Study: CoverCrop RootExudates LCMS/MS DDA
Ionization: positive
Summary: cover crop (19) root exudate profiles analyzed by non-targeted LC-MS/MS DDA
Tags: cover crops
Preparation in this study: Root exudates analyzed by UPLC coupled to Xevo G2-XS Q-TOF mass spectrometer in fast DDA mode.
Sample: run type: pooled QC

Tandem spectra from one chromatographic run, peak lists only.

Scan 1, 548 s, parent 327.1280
192.1001 15, 193.1023 28, 205.1054 9, 206.1109 14, 207.0819 15, 207.1210 16, 210.1053 9, 219.0803 10, 234.1020 13, 249.1351 26, 250.1332 10, 310.3095 100, 311.3017 11, 311.3156 10.

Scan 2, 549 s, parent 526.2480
110.0335 23, 111.0371 7, 123.0420 12, 138.0603 5, 139.0710 9, 210.0866 100, 211.0906 52, 238.1121 4, 309.1280 6, 310.1327 9, 310.1495 4, 311.1423 12, 312.1437 4, 312.1555 10.

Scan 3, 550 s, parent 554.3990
81.0695 11, 133.0848 9, 136.0737 9, 156.0700 11, 191.1186 12, 235.1706 15, 236.1670 100, 261.1442 12, 327.2749 10, 403.2274 11, 473.1730 10, 507.3214 10, 536.2889 9, 536.4289 35.

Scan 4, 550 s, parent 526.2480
110.0346 15, 110.0405 4, 111.0418 4, 123.0436 6, 138.0685 8, 210.0869 100, 211.0901 38, 226.1289 3, 309.1387 9, 310.1289 3, 310.1419 5, 311.1454 8, 312.1452 9, 526.2558 20.

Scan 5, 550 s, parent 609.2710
157.0710 54, 188.1244 42, 264.1209 51, 275.1307 73, 292.0972 52, 331.2524 45, 352.3212 100, 393.7063 68, 429.2527 40, 441.1813 44, 487.2002 51, 505.1271 42, 588.3220 42, 592.2993 35.

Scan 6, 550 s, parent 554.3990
89.0606 13, 140.1170 10, 235.1581 32, 236.1644 100, 260.9451 15, 275.1741 10, 436.1829 10, 451.1799 19, 454.2878 13, 485.5889 14, 533.2499 11, 536.4191 22, 537.4408 13, 549.2347 11.

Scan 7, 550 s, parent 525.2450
110.0341 15, 123.0413 7, 138.0663 5, 210.0862 100, 211.0923 7, 237.1109 3, 309.1309 15, 311.1475 18, 425.2145 3.

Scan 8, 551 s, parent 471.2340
231.1767 17, 235.1350 15, 259.1708 64, 263.2020 18, 287.1689 37, 291.1945 39, 291.2062 25, 301.1819 20, 319.1940 100, 347.1863 37, 348.1996 14, 348.2611 17, 379.2093 20, 390.1926 14.

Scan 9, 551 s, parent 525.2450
110.0344 18, 123.0424 8, 138.0653 5, 210.0862 100, 211.0916 9, 237.1102 2, 238.1191 2, 309.1316 16, 310.1369 3, 311.1467 18, 425.2156 3.

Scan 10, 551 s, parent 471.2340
231.1753 20, 235.1356 15, 259.1609 15, 259.1714 49, 263.1996 19, 287.1677 45, 291.1965 41, 301.1833 34, 319.1926 100, 347.1910 36, 348.1972 14, 348.2560 15, 351.2138 23, 390.1998 21.

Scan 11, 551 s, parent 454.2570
69.0771 3, 155.0114 11, 174.0267 2, 198.0562 4, 219.2270 3, 257.1235 4, 282.2712 7, 313.2717 100, 313.2926 15, 314.2782 20, 372.1759 3, 413.1885 4, 413.2042 3, 436.2527 4.

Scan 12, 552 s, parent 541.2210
89.0623 26, 126.0017 26, 126.0091 28, 126.0161 39, 132.1206 16, 166.0956 11, 226.0615 100, 263.1244 12, 309.1465 11, 447.2084 13, 470.4352 12, 482.2668 12, 499.3989 20, 541.2153 14.

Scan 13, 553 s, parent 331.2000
71.0425 13, 71.0486 77, 91.0565 35, 95.0519 12, 113.0605 100, 128.0721 15, 217.0804 12, 219.2039 13, 225.1255 15, 240.2666 37, 274.2650 12, 287.2633 13, 300.1797 14, 313.1893 15.

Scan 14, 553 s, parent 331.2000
55.0588 16, 69.0688 10, 71.0502 100, 91.0558 10, 95.0508 22, 98.0967 11, 111.1223 9, 113.0600 79, 113.0692 10, 114.0687 9, 176.1369 12, 190.1503 10, 240.2688 12, 247.2304 21.

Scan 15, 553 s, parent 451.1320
115.0682 22, 173.0261 31, 222.1628 29, 235.1815 56, 276.0991 29, 286.2482 46, 320.2065 28, 334.3293 29, 369.1084 28, 369.1375 100, 380.2437 27, 389.1308 29, 391.2839 38, 434.2630 32.

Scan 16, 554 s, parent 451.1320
109.1011 33, 210.0921 47, 240.2425 24, 248.1729 28, 270.1646 41, 276.1363 26, 279.1198 44, 309.2660 28, 326.2682 33, 328.1665 37, 351.1307 79, 411.2641 100, 433.2427 39, 434.2311 94.

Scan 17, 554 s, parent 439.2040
357.1468 100, 358.1478 12, 358.1611 4.

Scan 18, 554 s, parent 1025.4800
133.0861 1, 305.2088 2, 357.1469 3, 691.2861 5, 691.3178 14, 692.3137 5, 714.4088 1, 862.4189 1, 911.4658 2, 991.1524 2, 997.5078 1, 1009.4735 1, 1017.9639 1, 1025.4657 100.

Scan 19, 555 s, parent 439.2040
357.1475 100, 358.1517 15.

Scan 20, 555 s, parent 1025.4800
371.1313 8, 600.3221 6, 691.0701 9, 691.3052 100, 691.3422 17, 691.9555 6, 692.3012 28, 713.3976 7, 833.8157 7, 865.1119 8, 870.3352 8, 900.8671 6, 990.8605 12, 1008.3472 8.

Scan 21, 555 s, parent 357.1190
91.0490 33, 161.1409 36, 165.1220 35, 191.1409 59, 191.1506 100, 192.1448 54, 198.1403 33, 202.1604 36, 203.1101 38, 219.1378 55, 235.0905 47, 251.1677 36, 317.1883 50, 340.3110 47.

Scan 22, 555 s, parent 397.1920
296.3339 2, 357.1482 100.

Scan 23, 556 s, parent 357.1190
88.0436 38, 145.1045 61, 170.1699 48, 177.1291 62, 179.0437 84, 191.1400 100, 211.0504 44, 217.1898 55, 247.1418 43, 251.1175 42, 277.1167 43, 302.1431 50, 315.1866 55, 317.1973 64.

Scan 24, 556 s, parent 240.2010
74.0652 3, 88.0761 15, 102.0937 12, 116.1076 3, 158.1541 100, 159.1602 3.

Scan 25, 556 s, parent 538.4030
93.0628 37, 108.0863 56, 152.0696 39, 207.1325 37, 237.0867 37, 289.1588 43, 327.1855 49, 338.3208 100, 375.2034 44, 414.2385 43, 449.2426 65, 456.3807 42, 502.6983 49, 521.2851 63.

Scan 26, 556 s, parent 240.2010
88.0765 18, 102.0916 12, 116.1080 2, 158.1540 100, 159.1577 6.

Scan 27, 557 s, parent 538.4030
100.1172 30, 143.0895 26, 169.1626 25, 189.1255 28, 205.0481 34, 247.8972 28, 255.1053 30, 260.1536 26, 305.1378 25, 323.9674 24, 379.3476 27, 415.2132 43, 479.2374 100, 499.1829 26.

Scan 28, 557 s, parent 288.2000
91.0569 100, 95.0918 23, 122.1026 23, 131.0885 35, 143.0885 37, 146.0991 28, 147.0813 24, 147.0914 22, 171.1152 27, 183.1138 23, 206.1602 22, 215.1010 23, 259.1263 23, 275.0882 56.

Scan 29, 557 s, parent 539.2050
219.1363 65, 223.0360 68, 265.1765 76, 273.1951 49, 297.1583 44, 303.1079 100, 311.1791 44, 396.2401 78, 415.2211 59, 415.8155 67, 439.8181 48, 458.2972 62, 469.8296 64, 482.0282 59.

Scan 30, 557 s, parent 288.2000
69.0736 46, 91.0557 45, 107.0853 46, 111.0822 42, 115.0611 55, 121.1099 90, 129.0711 72, 133.1053 46, 143.0876 72, 147.0800 100, 173.1283 50, 189.1361 65, 274.1248 45, 274.1642 43.

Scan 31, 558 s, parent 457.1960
205.1716 3, 230.1776 2, 255.1516 3, 258.7806 3, 317.1358 3, 335.1520 100, 346.2462 2, 353.1763 5, 376.1790 78, 394.1839 4, 439.1620 2.

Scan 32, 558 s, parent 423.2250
95.0965 9, 165.1733 7, 200.1578 8, 216.1213 21, 339.1538 6, 345.2119 8, 365.1739 11, 367.1853 32, 368.1919 6, 379.1777 7, 383.1355 6, 394.2142 100, 394.2406 7, 395.2054 7.

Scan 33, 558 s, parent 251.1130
123.1279 26, 165.0685 71, 166.0802 31, 179.0856 44, 180.0883 45, 182.0758 30, 195.1182 100, 195.1253 34, 203.0777 49, 205.1057 31, 208.1197 32, 208.1380 46, 223.1093 34, 236.1342 31.

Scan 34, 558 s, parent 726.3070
125.1021 26, 263.1296 23, 289.1735 44, 307.1484 27, 456.7794 22, 540.6042 22, 571.2935 39, 579.3102 22, 581.3085 26, 654.3732 27, 678.4177 37, 679.4188 30, 685.2891 100, 686.3008 77.

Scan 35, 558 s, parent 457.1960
146.1405 3, 177.1700 2, 245.1510 2, 271.0974 3, 287.1620 2, 335.1540 80, 353.1647 3, 357.1414 2, 357.1539 5, 373.1378 3, 376.1794 100, 394.1890 4, 417.2019 3, 440.3098 3.

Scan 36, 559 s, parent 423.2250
141.1327 9, 160.0463 12, 216.1157 34, 296.1810 13, 302.2127 9, 337.2070 11, 342.2906 14, 359.3065 9, 366.1776 8, 367.1871 20, 394.2081 100, 394.2237 49, 395.2113 20, 395.2267 23.

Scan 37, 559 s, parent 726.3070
164.0163 35, 216.1079 23, 323.1976 29, 327.9950 37, 365.2365 24, 465.2399 46, 516.2648 24, 540.3169 22, 645.3448 23, 663.5309 24, 685.2906 100, 686.2985 56, 686.4445 30, 699.2928 27.

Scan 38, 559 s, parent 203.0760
105.0732 100, 121.0666 92, 128.0642 54, 133.1004 57, 141.0689 57, 142.0758 61, 145.0650 48, 145.0723 89, 146.0730 90, 161.0940 58, 161.1030 61, 170.0733 78, 174.0641 45, 185.0972 62.

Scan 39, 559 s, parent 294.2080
93.0675 18, 95.0896 15, 100.0412 100, 100.0486 14, 109.1023 35, 119.0839 18, 135.1111 16, 139.0796 19, 147.1164 16, 175.1476 17, 189.1604 23, 224.1413 18, 245.2280 35, 278.2010 15.

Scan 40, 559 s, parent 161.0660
91.0579 30, 103.0544 22, 105.0699 91, 115.0585 24, 121.0624 38, 121.0685 18, 127.0542 18, 127.0605 14, 128.0612 39, 128.0701 14, 131.0490 100, 143.0873 16, 145.0665 72, 146.0739 60.

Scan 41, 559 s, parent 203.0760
105.0700 78, 121.0656 70, 128.0655 53, 131.0509 48, 133.0997 31, 141.0710 62, 142.0769 67, 142.0845 41, 145.0646 85, 146.0725 82, 161.0968 100, 170.0713 59, 174.0685 51, 185.0983 50.

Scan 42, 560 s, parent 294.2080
95.0866 36, 100.0359 100, 107.0887 40, 121.1026 76, 149.1321 53, 161.1421 46, 175.1582 36, 182.1141 81, 189.1626 46, 224.1347 40, 245.2305 77, 250.1613 80, 278.1226 35, 278.1939 47.

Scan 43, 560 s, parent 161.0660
77.0432 18, 79.0567 19, 91.0574 29, 103.0573 34, 105.0695 55, 105.0773 30, 115.0548 32, 117.0716 39, 121.0652 72, 128.0634 28, 131.0497 100, 133.0987 16, 145.0639 59, 146.0743 81.

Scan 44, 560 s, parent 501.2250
110.0355 100, 123.0419 78, 177.1737 39, 207.1509 48, 210.0835 57, 210.0921 50, 211.0907 37, 379.1326 34, 419.1277 45, 465.3892 73, 466.4012 36, 483.3718 54, 483.3997 38, 484.2470 37.

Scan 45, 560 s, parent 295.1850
107.0938 70, 109.0996 94, 121.0983 75, 123.1164 70, 135.1194 52, 147.1186 87, 149.1353 66, 161.1288 51, 165.0403 62, 189.1656 47, 249.1638 57, 252.1465 77, 259.1520 50, 278.1161 100.

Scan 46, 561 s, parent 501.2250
110.0396 18, 123.0424 24, 126.0538 12, 133.0962 11, 210.0875 100, 250.1509 16, 259.1045 17, 410.7676 18, 419.1227 11, 465.3737 18, 482.3820 25, 483.3752 23, 483.3986 40, 484.4020 10.

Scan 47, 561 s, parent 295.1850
90.0974 50, 91.0531 29, 95.0852 32, 95.0908 37, 109.1032 83, 119.0833 29, 123.1187 55, 133.0995 63, 149.1267 35, 175.1490 74, 180.1024 100, 198.1341 56, 238.1526 36, 278.1972 45.

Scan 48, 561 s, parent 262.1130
119.0955 5, 146.0547 5, 160.0930 6, 203.1274 11, 203.1414 12, 203.1497 6, 206.0818 22, 206.1315 7, 221.1219 5, 232.1003 13, 246.1111 23, 246.1214 44, 247.1221 100, 248.1358 15.

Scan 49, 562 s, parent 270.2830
57.0723 56, 71.0850 33, 71.0905 75, 81.0705 55, 85.1062 100, 95.0876 46, 109.1038 39, 123.1169 37, 171.1082 26, 185.1206 44, 198.1336 27, 200.1079 26, 201.1249 39, 255.1059 32.

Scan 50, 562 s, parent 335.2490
71.0876 31, 89.0613 100, 123.0511 29, 133.0822 51, 133.0919 32, 137.1026 36, 137.1353 32, 163.0592 22, 169.0864 20, 191.0700 30, 195.1197 26, 213.1342 29, 295.2040 44, 318.1241 20.

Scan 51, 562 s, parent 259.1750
57.0686 4, 85.1018 5, 117.0703 5, 139.1523 5, 148.0751 4, 160.1194 4, 169.0814 5, 178.1025 24, 200.1601 8, 229.1077 4, 229.1366 7, 244.1121 10, 244.1264 16, 245.1212 100.

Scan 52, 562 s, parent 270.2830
57.0703 76, 71.0848 100, 83.0864 31, 85.1030 74, 95.0853 74, 97.1027 49, 105.0370 40, 109.1003 85, 123.1195 27, 141.0700 27, 185.1199 49, 200.1078 29, 214.1281 35, 229.1470 33.

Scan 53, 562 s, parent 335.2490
83.0924 72, 89.0603 100, 133.0833 54, 135.0798 46, 140.0749 96, 170.0565 44, 173.1048 41, 187.1521 54, 194.0990 55, 217.1115 43, 256.2704 68, 295.2044 90, 299.2617 72, 317.1934 43.

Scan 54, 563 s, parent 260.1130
117.0723 3, 143.0931 5, 147.0579 3, 149.0622 4, 171.0341 4, 187.1181 4, 217.1122 3, 226.1657 3, 230.0907 3, 230.1009 3, 244.1158 12, 245.1206 100, 246.1066 7, 246.1246 6.

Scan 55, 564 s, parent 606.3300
359.1886 26, 363.2179 18, 391.2162 49, 392.2235 15, 405.2302 21, 419.2059 100, 420.2147 21, 423.2373 26, 433.2177 16, 433.2395 14, 451.2360 69, 452.2323 23, 465.2402 19, 606.3286 20.

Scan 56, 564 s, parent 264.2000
161.1387 16, 182.1519 29, 183.1651 18, 220.1113 32, 221.1194 33, 222.1189 26, 222.1309 100, 223.1340 38, 232.1234 18, 235.1314 39, 235.1454 57, 246.2284 17, 249.0648 49, 250.0705 20.

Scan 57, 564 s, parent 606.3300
359.1758 18, 359.2033 33, 387.1822 15, 391.2086 54, 405.2388 15, 419.2051 100, 420.2128 28, 423.2357 20, 433.2223 49, 433.2393 13, 451.2332 80, 452.2354 29, 465.2473 15, 466.2468 12.

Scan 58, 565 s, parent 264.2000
121.1070 20, 135.1131 19, 157.9831 19, 165.1650 15, 182.1561 74, 193.1506 15, 221.1250 24, 222.1260 94, 222.1377 54, 223.1355 19, 235.1365 100, 236.1430 25, 249.0633 69, 249.1543 15.

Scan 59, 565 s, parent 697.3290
110.0351 5, 123.0423 3, 210.0878 100, 270.3128 4, 310.1349 6, 311.1451 6, 409.1830 26, 410.2122 5, 411.1926 5, 411.2112 10, 556.6318 5, 582.3522 4, 629.7943 4, 654.3602 3.

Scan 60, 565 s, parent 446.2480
203.1463 29, 213.1315 8, 231.1386 100, 232.1401 13, 259.1318 7, 263.1665 24, 277.1818 53, 278.1854 12, 291.1608 36, 291.1799 10, 305.1771 27, 306.1736 7, 309.2090 34, 369.2292 7.
